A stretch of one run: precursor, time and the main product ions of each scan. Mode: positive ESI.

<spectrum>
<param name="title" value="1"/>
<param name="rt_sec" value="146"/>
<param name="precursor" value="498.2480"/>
<mz>124.039 124.045 162.129 206.118 207.125 214.143 275.153 293.164 384.134</mz>
<h>117 43 45 999 83 24 31 292 21</h>
</spectrum>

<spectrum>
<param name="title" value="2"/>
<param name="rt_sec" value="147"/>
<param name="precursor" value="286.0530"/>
<mz>133.059 166.007 195.097 213.062 222.064 222.077 240.078 240.093 241.078 241.088</mz>
<h>61 90 72 62 203 90 999 193 71 165</h>
</spectrum>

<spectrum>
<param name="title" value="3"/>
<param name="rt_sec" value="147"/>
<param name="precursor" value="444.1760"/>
<mz>108.059 113.071 137.067 195.071 213.138 245.077 275.152 293.163 294.168 303.153</mz>
<h>133 94 218 76 170 80 135 999 372 119</h>
</spectrum>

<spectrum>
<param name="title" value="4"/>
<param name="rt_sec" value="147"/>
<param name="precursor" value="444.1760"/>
<mz>108.058 108.065 129.119 147.047 206.085 263.093 275.152 293.162 294.172 365.965</mz>
<h>375 230 98 61 98 69 273 999 95 60</h>
</spectrum>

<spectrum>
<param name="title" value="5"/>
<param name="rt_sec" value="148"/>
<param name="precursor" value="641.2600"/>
<mz>138.051 168.063 204.084 223.108 258.133 276.149 312.173 366.143 367.143 479.220</mz>
<h>227 338 297 213 316 569 341 999 345 377</h>
</spectrum>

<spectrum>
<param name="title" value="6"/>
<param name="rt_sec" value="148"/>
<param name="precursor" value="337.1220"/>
<mz>112.085 120.080 123.869 173.023 191.038 203.053 242.081 285.093 296.160 301.129</mz>
<h>143 183 134 999 210 161 187 230 105 187</h>
</spectrum>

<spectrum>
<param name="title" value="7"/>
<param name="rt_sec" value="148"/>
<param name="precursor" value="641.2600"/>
<mz>138.059 168.064 169.069 240.128 276.145 277.150 366.136 479.218 619.642 624.288</mz>
<h>777 884 433 999 687 474 858 916 851 711</h>
</spectrum>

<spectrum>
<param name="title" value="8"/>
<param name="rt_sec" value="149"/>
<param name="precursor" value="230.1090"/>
<mz>83.085 84.043 84.049 112.040 112.046 112.112 112.121 113.025 130.052 148.063</mz>
<h>359 336 361 441 190 603 258 404 999 263</h>
</spectrum>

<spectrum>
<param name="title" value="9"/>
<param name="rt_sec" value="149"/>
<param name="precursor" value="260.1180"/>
<mz>84.044 86.094 102.054 110.024 115.041 115.059 128.035 128.041 147.047 174.060</mz>
<h>199 209 153 999 139 161 201 181 584 185</h>
</spectrum>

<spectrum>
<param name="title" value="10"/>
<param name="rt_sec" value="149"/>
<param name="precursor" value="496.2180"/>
<mz>206.116 214.147 215.146 232.152 232.163 273.136 274.147 364.198 478.232 479.236</mz>
<h>152 999 95 246 238 115 79 91 668 184</h>
</spectrum>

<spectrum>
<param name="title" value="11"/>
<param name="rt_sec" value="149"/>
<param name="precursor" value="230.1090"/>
<mz>55.053 83.086 84.048 101.029 112.040 112.111 112.118 113.025 130.047 130.055</mz>
<h>286 237 453 289 522 999 494 303 570 716</h>
</spectrum>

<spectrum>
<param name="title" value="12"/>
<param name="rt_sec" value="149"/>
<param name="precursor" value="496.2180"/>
<mz>97.033 206.120 214.146 215.142 215.160 232.156 346.185 478.227 478.241 479.230</mz>
<h>70 170 999 67 92 351 91 423 153 145</h>
</spectrum>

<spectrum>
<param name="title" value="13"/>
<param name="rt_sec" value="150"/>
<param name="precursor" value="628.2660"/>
<mz>97.029 133.060 175.067 207.122 214.144 232.160 244.155 346.185 610.274 611.272</mz>
<h>49 41 56 45 261 337 63 111 999 182</h>
</spectrum>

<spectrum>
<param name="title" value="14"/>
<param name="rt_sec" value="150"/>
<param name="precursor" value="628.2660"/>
<mz>214.146 232.154 346.187 364.194 478.246 602.220 610.273 610.290 611.269 628.270</mz>
<h>516 329 139 85 90 92 999 323 390 144</h>
</spectrum>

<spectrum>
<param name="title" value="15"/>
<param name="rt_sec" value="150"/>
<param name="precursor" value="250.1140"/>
<mz>106.067 108.048 132.046 133.048 148.054 150.058 168.025 168.065 175.064 204.147</mz>
<h>999 314 968 73 116 65 73 216 104 128</h>
</spectrum>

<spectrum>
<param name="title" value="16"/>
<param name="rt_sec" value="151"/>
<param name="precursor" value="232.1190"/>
<mz>70.068 71.014 90.036 96.046 99.008 114.055 136.059 136.069 147.077 150.056</mz>
<h>70 112 64 96 999 161 282 102 72 53</h>
</spectrum>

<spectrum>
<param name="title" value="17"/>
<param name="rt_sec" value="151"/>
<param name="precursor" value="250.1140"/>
<mz>104.048 106.065 108.046 121.098 132.044 133.046 148.045 150.055 168.067 175.059</mz>
<h>76 703 156 71 999 115 133 156 101 129</h>
</spectrum>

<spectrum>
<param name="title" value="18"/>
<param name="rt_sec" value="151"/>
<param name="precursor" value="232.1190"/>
<mz>81.065 96.045 99.009 114.057 136.068 147.057 183.995 191.992 198.075 214.154</mz>
<h>65 79 999 136 80 131 64 67 64 111</h>
</spectrum>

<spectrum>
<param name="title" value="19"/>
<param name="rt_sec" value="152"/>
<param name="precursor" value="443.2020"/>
<mz>107.050 130.051 152.072 251.104 251.115 267.114 277.081 289.098 292.094 425.209</mz>
<h>999 451 561 933 585 515 488 515 782 952</h>
</spectrum>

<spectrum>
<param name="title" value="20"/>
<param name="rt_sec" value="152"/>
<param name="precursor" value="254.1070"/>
<mz>86.103 105.072 106.079 108.089 110.099 164.058 176.109 192.102 192.155 237.152</mz>
<h>80 999 196 131 91 113 79 95 80 131</h>
</spectrum>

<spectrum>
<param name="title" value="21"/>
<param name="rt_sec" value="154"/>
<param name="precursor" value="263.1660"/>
<mz>72.046 96.084 98.097 114.092 116.108 130.088 138.127 156.139 157.142 174.150</mz>
<h>145 83 788 369 205 800 136 829 91 999</h>
</spectrum>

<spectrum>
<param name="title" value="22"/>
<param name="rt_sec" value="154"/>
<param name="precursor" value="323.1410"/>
<mz>86.065 98.073 134.039 145.029 174.059 177.055 177.062 194.078 207.077 214.153</mz>
<h>134 124 175 403 134 999 475 119 179 172</h>
</spectrum>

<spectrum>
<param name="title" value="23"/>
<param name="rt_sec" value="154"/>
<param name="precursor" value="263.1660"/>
<mz>72.047 96.082 98.097 98.102 114.093 116.109 130.088 156.139 174.150 175.156</mz>
<h>191 125 601 172 171 126 644 813 999 82</h>
</spectrum>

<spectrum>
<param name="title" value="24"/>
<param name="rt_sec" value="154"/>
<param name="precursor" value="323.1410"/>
<mz>106.073 127.073 133.103 145.030 147.055 159.087 177.057 242.080 263.131 305.160</mz>
<h>113 92 144 314 150 119 999 161 90 151</h>
</spectrum>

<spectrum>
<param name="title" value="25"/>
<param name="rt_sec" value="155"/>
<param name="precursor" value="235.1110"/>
<mz>72.080 91.052 91.059 105.070 108.043 119.049 136.042 147.046 154.049 218.114</mz>
<h>39 90 101 33 34 311 53 999 185 43</h>
</spectrum>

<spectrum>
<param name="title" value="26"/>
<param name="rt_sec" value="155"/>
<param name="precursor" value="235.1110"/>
<mz>91.056 105.067 119.050 130.067 136.033 136.041 144.085 147.045 154.051 154.082</mz>
<h>144 57 368 40 45 181 49 999 119 54</h>
</spectrum>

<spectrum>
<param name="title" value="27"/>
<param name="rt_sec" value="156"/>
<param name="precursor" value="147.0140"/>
<mz>65.038 66.041 91.053 91.061 92.048 92.057 102.034 120.079 130.029 132.079</mz>
<h>529 110 999 944 144 153 879 119 122 163</h>
</spectrum>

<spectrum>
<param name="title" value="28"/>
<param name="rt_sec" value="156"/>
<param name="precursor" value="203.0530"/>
<mz>91.054 103.062 109.106 129.036 130.027 130.037 147.046 158.097 162.130 174.057</mz>
<h>125 146 128 670 348 423 999 131 423 524</h>
</spectrum>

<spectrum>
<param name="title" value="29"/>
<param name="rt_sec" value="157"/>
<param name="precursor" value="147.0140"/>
<mz>65.040 77.036 91.056 92.057 101.041 102.034 104.046 118.038 118.062 119.054</mz>
<h>70 56 999 182 166 391 50 45 91 135</h>
</spectrum>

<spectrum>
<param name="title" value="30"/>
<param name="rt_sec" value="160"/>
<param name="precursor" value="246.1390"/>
<mz>72.045 83.090 99.045 112.112 128.072 146.082 170.119 228.159 229.163 229.172</mz>
<h>38 32 224 27 115 164 28 999 103 33</h>
</spectrum>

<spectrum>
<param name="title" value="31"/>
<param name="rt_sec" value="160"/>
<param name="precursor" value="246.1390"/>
<mz>72.046 83.086 99.045 117.058 128.071 146.082 210.156 228.159 229.164</mz>
<h>59 32 272 21 127 139 26 999 96</h>
</spectrum>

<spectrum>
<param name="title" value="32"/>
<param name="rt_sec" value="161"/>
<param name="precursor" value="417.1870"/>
<mz>154.054 157.071 157.107 157.119 165.076 220.010 255.168 255.180 330.016 382.186</mz>
<h>135 189 279 237 138 127 999 522 211 124</h>
</spectrum>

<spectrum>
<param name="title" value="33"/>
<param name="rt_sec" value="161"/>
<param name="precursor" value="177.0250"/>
<mz>62.016 89.038 106.045 107.052 107.082 117.035 120.088 134.032 134.045 135.102</mz>
<h>112 999 131 145 327 809 134 179 140 123</h>
</spectrum>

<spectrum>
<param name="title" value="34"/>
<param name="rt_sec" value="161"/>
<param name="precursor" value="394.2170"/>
<mz>114.103 118.085 147.043 177.044 237.139 260.144 261.139 277.167 278.175 293.085</mz>
<h>158 66 200 58 47 132 46 999 142 49</h>
</spectrum>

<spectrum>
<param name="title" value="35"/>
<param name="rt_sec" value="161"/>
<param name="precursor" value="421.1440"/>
<mz>141.056 208.110 210.147 228.153 228.163 244.152 244.167 303.137 359.076 404.200</mz>
<h>443 313 313 663 999 453 640 474 443 382</h>
</spectrum>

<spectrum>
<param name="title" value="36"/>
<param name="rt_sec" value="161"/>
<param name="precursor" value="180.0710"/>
<mz>91.053 105.061 106.066 120.072 120.081 120.090 135.086 138.093 162.128 164.106</mz>
<h>156 161 387 164 999 202 213 192 225 265</h>
</spectrum>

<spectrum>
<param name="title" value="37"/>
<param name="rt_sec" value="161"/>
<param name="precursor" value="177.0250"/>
<mz>81.043 89.041 90.047 93.079 105.035 117.033 124.082 132.081 134.037 135.052</mz>
<h>90 999 86 101 80 185 108 80 275 101</h>
</spectrum>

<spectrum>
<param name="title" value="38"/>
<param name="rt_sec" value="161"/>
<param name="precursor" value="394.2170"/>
<mz>114.103 118.084 147.041 147.051 217.139 260.140 277.165 277.181 278.167 362.210</mz>
<h>224 79 130 66 103 144 999 295 139 79</h>
</spectrum>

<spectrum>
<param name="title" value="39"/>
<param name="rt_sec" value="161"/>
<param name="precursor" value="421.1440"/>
<mz>84.086 112.115 117.075 137.043 172.082 190.049 228.153 228.163 404.218 404.269</mz>
<h>292 305 264 326 271 278 653 999 298 444</h>
</spectrum>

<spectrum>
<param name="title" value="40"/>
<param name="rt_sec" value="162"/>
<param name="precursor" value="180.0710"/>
<mz>91.056 106.068 119.059 120.082 123.066 147.104 149.083 150.092 162.128 163.128</mz>
<h>173 336 206 999 225 148 186 186 160 247</h>
</spectrum>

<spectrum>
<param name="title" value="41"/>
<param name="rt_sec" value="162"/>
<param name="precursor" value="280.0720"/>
<mz>117.038 120.087 131.087 145.036 147.045 151.037 163.071 177.058 201.046 202.048</mz>
<h>250 390 185 225 207 239 177 306 458 999</h>
</spectrum>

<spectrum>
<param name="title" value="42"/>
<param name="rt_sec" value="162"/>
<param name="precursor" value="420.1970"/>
<mz>103.043 107.093 150.095 162.075 162.102 192.160 244.157 252.037 293.056 402.227</mz>
<h>83 66 80 131 73 88 999 71 109 88</h>
</spectrum>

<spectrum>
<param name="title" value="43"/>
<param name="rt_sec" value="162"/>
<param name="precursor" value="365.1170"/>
<mz>120.087 147.045 153.095 175.037 175.045 180.974 215.052 235.062 333.166 347.176</mz>
<h>115 161 97 999 726 102 197 155 185 119</h>
</spectrum>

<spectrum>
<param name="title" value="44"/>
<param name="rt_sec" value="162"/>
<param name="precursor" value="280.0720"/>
<mz>72.045 130.086 145.031 149.052 154.020 157.067 162.038 201.043 202.049 203.055</mz>
<h>312 115 209 132 118 138 124 358 999 122</h>
</spectrum>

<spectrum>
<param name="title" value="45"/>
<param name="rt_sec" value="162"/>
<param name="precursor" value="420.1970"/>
<mz>108.049 127.037 211.129 244.148 244.163 245.164 261.174 336.145 375.147 420.192</mz>
<h>168 147 226 999 584 168 199 264 219 264</h>
</spectrum>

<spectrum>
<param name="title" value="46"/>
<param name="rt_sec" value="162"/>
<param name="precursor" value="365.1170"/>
<mz>99.068 113.073 147.045 151.057 159.077 163.042 175.040 175.094 214.120 235.068</mz>
<h>175 142 135 207 178 164 999 167 142 180</h>
</spectrum>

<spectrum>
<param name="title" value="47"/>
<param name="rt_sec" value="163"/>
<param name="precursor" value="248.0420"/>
<mz>110.977 122.067 123.019 147.041 147.050 149.026 154.964 174.060 186.069 186.996</mz>
<h>198 184 999 197 343 381 224 287 220 466</h>
</spectrum>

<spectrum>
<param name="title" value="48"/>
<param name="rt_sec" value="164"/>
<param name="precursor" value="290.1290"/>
<mz>96.045 111.044 128.071 147.044 172.060 190.072 254.139 255.148 272.150 273.157</mz>
<h>368 969 735 56 999 73 435 56 873 121</h>
</spectrum>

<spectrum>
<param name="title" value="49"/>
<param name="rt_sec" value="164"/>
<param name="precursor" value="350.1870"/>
<mz>83.084 83.089 100.114 150.940 150.979 157.096 159.054 171.081 176.042 221.079</mz>
<h>211 112 999 126 96 193 107 117 142 161</h>
</spectrum>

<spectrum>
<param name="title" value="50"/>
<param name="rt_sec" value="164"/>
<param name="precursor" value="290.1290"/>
<mz>96.046 111.045 128.072 147.043 172.061 190.071 254.140 255.146 272.150 273.153</mz>
<h>365 999 874 98 997 131 437 65 905 68</h>
</spectrum>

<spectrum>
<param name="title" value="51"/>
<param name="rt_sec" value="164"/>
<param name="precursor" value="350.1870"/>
<mz>83.087 94.064 100.113 131.055 151.004 174.153 175.037 185.002 203.032 268.083</mz>
<h>177 73 999 59 101 59 80 70 81 81</h>
</spectrum>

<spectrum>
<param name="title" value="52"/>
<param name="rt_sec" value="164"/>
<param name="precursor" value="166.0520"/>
<mz>80.056 84.960 91.055 93.068 104.049 107.064 124.093 137.055 148.077 149.052</mz>
<h>58 999 58 83 108 144 100 183 69 119</h>
</spectrum>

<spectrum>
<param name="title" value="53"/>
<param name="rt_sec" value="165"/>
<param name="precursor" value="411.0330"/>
<mz>115.008 143.000 160.987 168.986 169.019 201.047 204.982 245.025 245.037 245.049</mz>
<h>579 201 117 289 170 582 999 231 640 108</h>
</spectrum>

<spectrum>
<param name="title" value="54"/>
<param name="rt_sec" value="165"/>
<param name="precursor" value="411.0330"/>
<mz>115.010 143.003 160.992 168.981 186.995 201.043 204.981 245.033 245.046 260.057</mz>
<h>268 99 157 65 100 168 999 367 114 60</h>
</spectrum>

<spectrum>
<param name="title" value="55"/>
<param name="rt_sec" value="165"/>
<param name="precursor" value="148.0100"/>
<mz>92.060 94.077 102.036 107.068 108.045 120.062 120.086 128.064 130.028 130.037</mz>
<h>194 66 999 72 393 62 105 68 354 68</h>
</spectrum>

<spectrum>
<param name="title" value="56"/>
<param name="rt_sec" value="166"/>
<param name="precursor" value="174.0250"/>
<mz>75.026 101.038 102.035 128.063 129.027 129.035 130.029 131.029 133.083 147.049</mz>
<h>46 40 591 42 63 115 999 63 41 47</h>
</spectrum>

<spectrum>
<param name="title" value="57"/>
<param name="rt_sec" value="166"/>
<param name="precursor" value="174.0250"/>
<mz>101.038 102.034 102.040 105.037 129.033 129.067 130.031 131.037 133.031 147.043</mz>
<h>71 445 147 50 268 56 999 82 77 84</h>
</spectrum>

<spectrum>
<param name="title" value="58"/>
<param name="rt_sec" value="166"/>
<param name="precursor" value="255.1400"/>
<mz>60.047 95.057 109.074 137.071 137.080 138.093 155.077 155.085 156.082 173.095</mz>
<h>226 299 218 999 520 212 240 472 253 436</h>
</spectrum>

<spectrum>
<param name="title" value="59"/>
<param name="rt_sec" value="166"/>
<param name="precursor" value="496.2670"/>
<mz>138.055 153.059 153.069 220.133 221.140 277.155 277.168 321.102 331.137 358.161</mz>
<h>93 42 30 999 222 51 100 31 34 32</h>
</spectrum>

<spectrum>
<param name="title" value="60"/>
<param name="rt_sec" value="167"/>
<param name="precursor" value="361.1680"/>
<mz>118.086 132.060 136.116 164.110 200.127 210.115 285.116 307.169 325.171 327.116</mz>
<h>156 119 176 238 999 122 122 216 128 165</h>
</spectrum>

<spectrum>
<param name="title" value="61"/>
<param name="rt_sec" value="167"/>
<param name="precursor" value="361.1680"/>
<mz>70.066 112.093 164.111 182.122 194.087 200.130 218.141 243.076 307.162 344.160</mz>
<h>154 186 222 184 149 999 193 172 306 168</h>
</spectrum>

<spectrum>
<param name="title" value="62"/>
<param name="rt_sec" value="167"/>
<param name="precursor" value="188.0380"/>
<mz>115.055 116.052 116.063 118.063 140.052 142.064 143.077 160.044 170.064 170.096</mz>
<h>999 136 82 75 59 329 59 47 175 40</h>
</spectrum>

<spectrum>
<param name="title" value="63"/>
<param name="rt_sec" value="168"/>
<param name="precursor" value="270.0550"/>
<mz>110.974 116.012 137.059 145.011 145.019 145.083 160.076 211.184 213.006 231.015</mz>
<h>207 999 323 160 506 161 146 144 333 199</h>
</spectrum>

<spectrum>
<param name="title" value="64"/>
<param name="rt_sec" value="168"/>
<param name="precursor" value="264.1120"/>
<mz>70.069 117.033 117.040 145.031 147.054 149.068 164.071 167.083 177.053 182.085</mz>
<h>142 101 171 999 82 71 104 106 384 189</h>
</spectrum>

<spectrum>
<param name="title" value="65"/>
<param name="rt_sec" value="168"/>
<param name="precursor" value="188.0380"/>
<mz>95.065 115.055 116.057 116.066 142.067 144.089 160.018 160.120 170.062 171.094</mz>
<h>62 999 68 61 522 82 53 70 154 72</h>
</spectrum>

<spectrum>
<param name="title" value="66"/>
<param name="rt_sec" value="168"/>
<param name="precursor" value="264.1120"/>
<mz>117.033 120.087 138.060 145.029 145.038 149.066 164.030 164.041 177.054 177.064</mz>
<h>169 116 357 999 295 106 135 142 647 305</h>
</spectrum>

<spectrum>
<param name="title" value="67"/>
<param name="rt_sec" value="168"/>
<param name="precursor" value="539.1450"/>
<mz>157.051 187.029 191.064 213.008 231.020 289.061 290.067 347.109 391.167 521.236</mz>
<h>59 63 52 126 337 999 55 66 53 93</h>
</spectrum>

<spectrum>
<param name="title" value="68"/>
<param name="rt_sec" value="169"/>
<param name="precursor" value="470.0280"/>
<mz>130.979 158.001 158.012 188.014 201.993 202.995 203.005 246.991 259.996 305.043</mz>
<h>316 412 754 203 999 266 370 299 209 208</h>
</spectrum>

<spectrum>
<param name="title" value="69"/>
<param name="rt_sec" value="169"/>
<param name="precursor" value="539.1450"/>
<mz>115.040 177.094 204.978 213.009 215.145 231.017 289.062 290.058 290.074 521.240</mz>
<h>42 50 41 91 66 129 999 58 133 113</h>
</spectrum>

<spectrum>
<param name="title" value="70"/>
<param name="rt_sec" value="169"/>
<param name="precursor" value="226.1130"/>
<mz>79.990 79.998 92.029 93.987 123.111 126.055 126.064 144.068 145.015 160.990</mz>
<h>210 210 124 999 220 164 123 703 192 162</h>
</spectrum>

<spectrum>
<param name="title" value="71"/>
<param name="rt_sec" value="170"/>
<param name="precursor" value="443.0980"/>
<mz>145.023 189.044 193.105 211.096 233.068 233.079 277.090 277.102 278.098 398.165</mz>
<h>75 282 92 79 310 339 689 999 116 81</h>
</spectrum>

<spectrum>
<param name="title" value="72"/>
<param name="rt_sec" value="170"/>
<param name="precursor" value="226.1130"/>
<mz>79.992 83.089 92.028 93.988 93.996 101.023 126.052 144.066 145.012 153.110</mz>
<h>243 162 118 999 432 243 177 462 175 103</h>
</spectrum>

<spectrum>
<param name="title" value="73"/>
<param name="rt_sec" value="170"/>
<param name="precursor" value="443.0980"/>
<mz>145.015 147.043 189.038 193.974 233.070 233.085 273.101 277.097 278.102 378.182</mz>
<h>99 55 59 52 252 83 53 999 88 56</h>
</spectrum>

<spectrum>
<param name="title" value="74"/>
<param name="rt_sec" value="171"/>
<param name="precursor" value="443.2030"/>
<mz>147.043 147.049 225.051 231.093 273.098 277.089 295.104 346.135 347.152 378.181</mz>
<h>593 999 516 682 357 884 399 942 383 660</h>
</spectrum>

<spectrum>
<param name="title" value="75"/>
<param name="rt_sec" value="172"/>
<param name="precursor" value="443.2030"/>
<mz>147.045 160.068 191.978 265.091 276.159 295.098 346.147 390.189 425.198 443.199</mz>
<h>314 151 144 347 254 164 167 164 213 999</h>
</spectrum>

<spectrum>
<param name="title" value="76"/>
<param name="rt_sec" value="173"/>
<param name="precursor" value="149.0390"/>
<mz>77.039 80.047 81.037 89.041 91.055 103.060 107.075 108.045 108.056 116.059</mz>
<h>428 92 120 200 149 123 123 999 203 100</h>
</spectrum>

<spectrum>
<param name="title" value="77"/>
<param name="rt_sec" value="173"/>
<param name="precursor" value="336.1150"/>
<mz>173.025 188.081 192.074 218.046 219.059 251.124 254.069 255.066 318.153 319.147</mz>
<h>268 145 204 838 164 184 999 213 149 166</h>
</spectrum>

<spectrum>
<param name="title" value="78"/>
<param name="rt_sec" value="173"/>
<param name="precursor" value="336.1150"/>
<mz>173.020 173.029 175.041 176.071 191.033 218.048 236.066 254.068 318.167 319.136</mz>
<h>347 228 203 217 190 298 351 999 209 232</h>
</spectrum>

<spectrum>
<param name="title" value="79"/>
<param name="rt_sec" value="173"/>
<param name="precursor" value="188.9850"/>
<mz>91.056 107.066 116.054 132.083 146.095 147.105 148.118 162.088 162.093 174.097</mz>
<h>198 247 478 202 358 658 560 451 999 202</h>
</spectrum>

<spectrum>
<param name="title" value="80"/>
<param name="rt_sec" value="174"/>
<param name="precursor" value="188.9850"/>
<mz>115.054 116.049 116.058 120.077 120.084 133.052 144.080 147.103 148.110 162.093</mz>
<h>213 121 320 196 288 90 98 369 170 999</h>
</spectrum>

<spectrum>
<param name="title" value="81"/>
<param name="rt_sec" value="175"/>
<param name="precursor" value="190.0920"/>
<mz>115.055 119.072 120.084 146.101 147.107 148.111 148.118 162.079 162.092 164.062</mz>
<h>129 193 229 202 576 701 328 209 999 129</h>
</spectrum>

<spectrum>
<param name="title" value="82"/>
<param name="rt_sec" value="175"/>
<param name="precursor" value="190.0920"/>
<mz>117.034 118.061 119.070 120.081 147.104 148.112 162.092 163.099 188.105 190.091</mz>
<h>50 48 72 232 275 313 999 92 45 65</h>
</spectrum>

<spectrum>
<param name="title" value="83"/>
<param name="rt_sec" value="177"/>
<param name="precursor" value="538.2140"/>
<mz>145.058 214.146 231.015 232.160 362.131 374.111 463.749 520.237 521.245 538.219</mz>
<h>192 132 345 364 213 156 291 999 246 165</h>
</spectrum>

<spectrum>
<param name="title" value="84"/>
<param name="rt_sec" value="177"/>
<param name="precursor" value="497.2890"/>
<mz>95.087 131.048 144.102 148.114 309.188 309.201 433.150 438.224 438.243 438.259</mz>
<h>189 192 589 362 511 999 262 262 585 429</h>
</spectrum>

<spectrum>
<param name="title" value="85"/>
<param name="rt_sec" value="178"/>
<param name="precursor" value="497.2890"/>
<mz>144.102 148.113 250.120 309.196 310.193 333.127 353.127 418.228 438.245 439.239</mz>
<h>145 296 147 589 106 116 116 116 999 533</h>
</spectrum>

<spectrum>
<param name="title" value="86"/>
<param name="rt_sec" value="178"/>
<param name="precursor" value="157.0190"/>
<mz>89.040 99.005 99.010 115.056 115.065 117.079 128.058 130.065 142.066 143.075</mz>
<h>120 174 170 804 124 182 171 168 358 999</h>
</spectrum>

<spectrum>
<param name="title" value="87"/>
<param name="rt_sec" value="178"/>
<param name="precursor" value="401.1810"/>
<mz>128.075 147.046 179.122 221.133 225.181 239.145 250.146 256.099 265.085 366.189</mz>
<h>201 999 117 131 110 135 113 99 135 104</h>
</spectrum>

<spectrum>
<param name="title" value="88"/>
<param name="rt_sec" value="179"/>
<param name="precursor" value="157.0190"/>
<mz>71.017 91.059 111.995 115.053 115.062 130.060 130.068 130.074 142.065 143.075</mz>
<h>140 337 226 878 165 282 245 212 166 999</h>
</spectrum>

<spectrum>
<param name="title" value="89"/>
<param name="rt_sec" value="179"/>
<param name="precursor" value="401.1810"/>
<mz>147.046 147.054 159.085 173.097 193.063 208.063 297.167 326.083 383.189 384.212</mz>
<h>999 235 103 108 103 110 127 103 139 122</h>
</spectrum>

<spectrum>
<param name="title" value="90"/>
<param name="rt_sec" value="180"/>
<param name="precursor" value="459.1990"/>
<mz>97.032 98.064 129.113 147.040 147.050 158.116 217.143 280.123 361.125 442.219</mz>
<h>346 387 339 661 999 355 355 435 363 411</h>
</spectrum>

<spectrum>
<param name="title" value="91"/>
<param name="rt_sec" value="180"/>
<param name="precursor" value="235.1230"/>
<mz>91.058 105.035 106.041 134.062 147.049 152.073 153.077 175.127 176.108 176.121</mz>
<h>59 999 99 57 99 56 92 74 177 174</h>
</spectrum>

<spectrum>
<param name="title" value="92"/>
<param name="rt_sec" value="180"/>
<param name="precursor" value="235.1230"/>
<mz>77.045 105.034 106.036 114.091 122.059 136.077 147.048 153.070 176.112 190.054</mz>
<h>73 999 94 123 77 111 212 203 306 75</h>
</spectrum>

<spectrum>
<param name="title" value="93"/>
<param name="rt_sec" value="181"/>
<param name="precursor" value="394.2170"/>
<mz>109.069 118.086 147.045 157.079 217.136 260.135 260.146 277.168 278.166 394.218</mz>
<h>72 104 248 131 99 132 118 999 139 136</h>
</spectrum>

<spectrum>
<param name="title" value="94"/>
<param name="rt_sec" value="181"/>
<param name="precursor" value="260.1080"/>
<mz>114.103 115.061 118.064 134.063 139.079 147.044 170.131 178.090 215.094 217.137</mz>
<h>185 353 203 196 194 413 125 112 114 999</h>
</spectrum>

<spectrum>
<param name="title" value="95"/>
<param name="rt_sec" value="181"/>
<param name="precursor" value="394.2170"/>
<mz>110.075 118.089 147.046 177.072 217.138 218.118 260.139 261.136 277.167 277.179</mz>
<h>82 151 111 99 75 76 144 81 999 281</h>
</spectrum>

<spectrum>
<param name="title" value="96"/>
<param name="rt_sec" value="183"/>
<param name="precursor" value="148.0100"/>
<mz>65.038 77.044 78.044 92.045 93.032 108.044 116.064 118.069 120.045 120.051</mz>
<h>250 140 112 100 148 430 114 122 999 272</h>
</spectrum>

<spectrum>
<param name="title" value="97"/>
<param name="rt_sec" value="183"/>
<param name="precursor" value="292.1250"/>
<mz>146.029 146.056 147.043 147.067 148.080 164.075 192.071 210.078 275.142 275.180</mz>
<h>205 454 327 199 154 184 165 999 152 186</h>
</spectrum>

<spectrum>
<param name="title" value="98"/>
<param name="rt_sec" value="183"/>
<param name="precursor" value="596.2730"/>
<mz>222.146 222.154 402.201 403.219 472.071 578.277 578.298 579.290 579.312 596.276</mz>
<h>376 999 165 180 252 772 414 515 178 177</h>
</spectrum>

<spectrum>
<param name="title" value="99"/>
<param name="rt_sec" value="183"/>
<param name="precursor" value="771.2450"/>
<mz>213.123 313.107 447.272 565.738 599.178 607.696 609.622 634.739 726.171 749.798</mz>
<h>656 799 371 642 999 500 400 385 371 371</h>
</spectrum>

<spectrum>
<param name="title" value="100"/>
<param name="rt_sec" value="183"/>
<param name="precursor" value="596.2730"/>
<mz>108.039 189.094 222.152 240.158 276.190 316.180 402.210 415.143 578.280 579.281</mz>
<h>84 105 754 132 109 80 136 94 999 121</h>
</spectrum>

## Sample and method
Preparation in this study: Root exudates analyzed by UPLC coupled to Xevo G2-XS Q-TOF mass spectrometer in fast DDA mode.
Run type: pooled QC
Data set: CoverCrop RootExudates LCMS/MS DDA
Keywords: cover crops
